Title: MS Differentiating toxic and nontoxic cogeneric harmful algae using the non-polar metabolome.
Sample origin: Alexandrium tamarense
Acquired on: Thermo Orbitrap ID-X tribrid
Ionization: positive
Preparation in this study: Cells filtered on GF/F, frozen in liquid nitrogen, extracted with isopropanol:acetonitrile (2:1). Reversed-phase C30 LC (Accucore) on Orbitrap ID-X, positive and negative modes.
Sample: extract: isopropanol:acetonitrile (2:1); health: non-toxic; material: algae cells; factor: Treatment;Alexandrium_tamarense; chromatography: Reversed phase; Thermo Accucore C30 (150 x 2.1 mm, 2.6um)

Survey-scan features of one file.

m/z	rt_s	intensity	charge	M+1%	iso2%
960.802	465	8.9e5	1	93	-
1021.797	465	8.0e5	1	59	-
1945.522	465	6.4e5	1	128	-
1010.817	465	6.1e5	1	80	-
965.837	465	6.1e5	-	-	-
1147.852	465	5.1e5	-	-	-
1641.397	465	4.4e5	1	109	-
1851.039	465	3.6e5	-	-	-
1204.948	465	3.5e5	1	111	-
1064.864	466	3.1e6	1	71	-
999.741	466	1.4e6	1	63	-
1024.833	466	1.2e6	1	86	-
836.770	466	1.2e6	1	59	-
989.700	466	1.1e6	1	51	-
854.724	466	9.7e5	1	62	-
1895.506	466	8.9e5	1	128	96
1023.821	466	7.4e5	-	-	-
338.342	466	6.9e5	-	-	-
1924.462	466	6.0e5	1	126	-
982.786	466	5.8e5	-	-	-
992.701	466	5.5e5	-	-	-
902.760	466	4.7e5	-	-	-
1900.462	466	3.5e5	-	-	-
1134.869	467	2.2e6	1	88	-
745.632	467	6.6e5	1	70	-
756.690	467	6.0e5	-	-	-
1041.713	467	4.8e5	1	79	-
743.680	467	4.2e5	-	-	-
1332.983	467	3.5e5	-	-	-
672.596	467	1.5e6	1	48	-
1435.158	467	1.3e6	1	72	46
880.739	467	9.8e5	1	46	-
1333.986	467	5.1e5	-	-	-
1140.829	467	3.9e5	-	-	-
987.821	467	3.7e5	-	-	-
1693.424	467	3.3e5	1	108	100
1597.022	468	1.2e6	1	109	69
1744.448	468	6.2e5	-	-	-
1623.037	468	2.5e6	1	122	71
976.735	468	5.2e5	-	-	-
1698.384	468	4.1e5	-	-	-
1421.039	468	3.6e5	-	-	-
1748.400	468	3.3e5	1	137	-
849.774	468	3.3e5	-	-	-
1572.429	469	3.0e6	1	152	-
821.742	469	1.4e6	1	29	-
848.682	469	9.4e5	1	25	-
458.420	469	7.8e5	1	37	-
1439.444	469	5.9e5	1	95	77
1599.440	469	5.8e5	1	126	-
907.522	469	4.6e5	1	65	-
1139.825	469	4.5e5	-	-	-
813.637	469	3.6e5	1	47	-
1615.455	469	3.4e5	1	70	-
1046.817	470	6.8e5	1	57	-
1161.889	470	6.4e5	-	-	-
1557.135	470	4.8e5	1	113	56
1090.880	470	4.2e5	-	-	-
1104.896	470	4.1e5	1	63	-
536.438	470	2.0e6	-	-	-
847.679	470	1.2e6	-	-	-
1137.889	470	1.1e6	-	-	-
1025.757	470	9.3e5	1	69	22
1091.883	470	4.7e5	-	-	-
1607.043	470	4.3e5	1	118	66
1836.239	470	3.7e5	1	134	85
932.770	470	3.5e5	1	77	-
1487.200	471	1.4e6	1	106	59
413.266	471	9.1e5	-	-	-
1461.184	471	7.2e5	1	130	58
1586.161	471	2.7e6	1	94	58
922.777	471	2.0e6	1	20	-
1148.864	471	1.6e6	1	97	42
975.741	471	1.6e6	1	72	24
925.726	471	1.3e6	1	60	18
1160.885	471	8.6e5	-	-	-
856.739	471	8.1e5	1	56	-
904.775	471	5.1e5	1	68	-
948.802	471	4.8e5	1	62	74
885.674	471	4.4e5	1	72	-
866.781	471	4.3e5	1	53	-
1141.841	471	3.7e5	1	89	-
849.694	472	2.3e6	1	61	17
906.755	472	1.4e6	1	61	17
1040.864	472	9.3e5	1	75	-
990.849	472	8.9e5	1	85	37
1054.880	472	6.5e5	-	-	-
1512.124	472	6.3e5	-	-	-
830.724	472	5.2e5	1	62	-
1642.247	472	5.1e5	1	107	54
754.729	472	4.8e5	1	38	-
998.817	472	4.2e5	1	96	-
1514.130	472	3.5e5	-	-	-
1072.833	473	9.2e5	1	83	-
1650.383	473	9.2e5	1	74	85
876.765	473	5.5e5	-	-	-
900.744	473	3.6e5	-	-	-
1624.369	474	2.2e6	1	108	66
1136.885	474	1.6e6	-	-	-
847.749	474	1.3e6	1	17	-
